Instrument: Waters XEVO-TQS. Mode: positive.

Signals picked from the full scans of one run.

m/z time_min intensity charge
379.131 19.52 3.6e6 -
125.296 19.52 3.5e6 -
151.489 19.53 8.1e6 -
153.346 19.53 5.1e6 -
284.557 19.53 4.9e6 -
175.120 19.53 4.6e6 -
232.945 19.53 4.0e6 -
260.928 19.53 3.7e6 -
215.079 19.55 5.6e6 -
152.642 19.55 5.4e6 -
181.651 19.55 4.5e6 -
176.272 19.55 4.3e6 -
243.191 19.55 4.2e6 -
152.706 19.55 4.2e6 -
174.095 19.55 4.1e6 -
311.194 19.55 4.0e6 -
164.937 19.55 3.8e6 -
259.328 19.55 3.7e6 -
294.610 19.55 3.4e6 -
284.237 19.57 8.2e6 -
284.365 19.57 7.3e6 -
134.646 19.57 4.2e6 -
260.800 19.57 4.0e6 -
69.514 19.57 3.9e6 -
118.956 19.57 3.6e6 -
139.321 19.57 3.4e6 -
173.647 19.58 3.6e6 -
111.079 19.58 3.6e6 -
329.123 19.58 3.5e6 -
217.192 19.58 3.4e6 -
274.952 19.60 4.4e6 -
207.138 19.60 4.0e6 -
214.951 19.60 3.5e6 -
268.805 19.60 3.3e6 -
233.137 19.62 3.7e6 -
365.108 19.62 3.7e6 -
233.009 19.62 3.4e6 -
175.888 19.63 4.3e6 -
148.671 19.63 4.2e6 -
175.824 19.63 4.1e6 -
